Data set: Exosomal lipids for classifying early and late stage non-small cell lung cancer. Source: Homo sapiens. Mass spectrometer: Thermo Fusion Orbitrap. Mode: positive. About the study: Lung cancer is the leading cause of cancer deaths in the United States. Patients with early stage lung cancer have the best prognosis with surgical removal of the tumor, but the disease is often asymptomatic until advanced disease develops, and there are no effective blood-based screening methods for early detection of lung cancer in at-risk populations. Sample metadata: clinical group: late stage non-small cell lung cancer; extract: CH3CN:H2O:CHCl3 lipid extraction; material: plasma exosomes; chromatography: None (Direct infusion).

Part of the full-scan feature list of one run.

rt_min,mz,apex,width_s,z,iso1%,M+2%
7.79,538.539,4.5e4,183,-,-,-
7.79,805.555,4.5e4,156,-,-,-
7.79,878.729,4.3e4,140,-,-,-
7.79,904.591,4.3e4,118,-,-,-
7.79,746.606,4.1e4,59,-,-,-
7.79,242.284,4.0e4,81,-,-,-
7.79,237.185,4.0e4,48,-,-,-
7.79,226.180,3.8e4,48,-,-,-
7.79,738.550,3.6e4,48,-,-,-
7.79,503.377,3.6e4,48,-,-,-
7.79,568.406,3.4e4,43,-,-,-
7.88,902.817,5.7e5,291,-,-,-
7.88,465.143,6.5e4,75,-,-,-
7.88,1022.770,5.0e4,32,-,-,-
7.88,441.298,5.0e4,167,-,-,-
7.88,354.337,4.4e4,65,-,-,-
7.88,414.321,4.3e4,92,-,-,-
7.88,539.162,3.9e4,54,-,-,-
7.88,371.358,3.9e4,38,-,-,-
7.88,1330.068,3.9e4,54,-,-,-
7.97,685.436,6.5e5,221,1,47,11
7.97,694.496,1.4e5,232,1,48,-
7.97,303.193,6.7e4,215,-,-,-
7.97,609.389,5.7e4,194,-,-,-
7.97,870.755,4.8e4,97,-,-,-
7.97,697.658,4.5e4,48,-,-,-
7.97,296.295,4.4e4,54,-,-,-
7.97,769.594,4.2e4,48,-,-,-
7.97,611.501,4.1e4,97,-,-,-
7.97,907.713,4.1e4,48,-,-,-
7.97,669.441,4.0e4,32,-,-,-
8.06,855.741,5.6e4,178,-,-,-
8.06,669.629,4.9e4,318,-,-,-
8.06,852.801,4.5e4,86,-,-,-
8.15,835.757,4.2e4,48,-,-,-
8.24,862.684,4.1e4,43,-,-,-
8.24,211.133,3.6e4,48,-,-,-
8.24,565.450,3.6e4,38,-,-,-
8.33,681.637,1.5e5,242,-,-,-
8.33,608.877,6.0e4,189,-,-,-
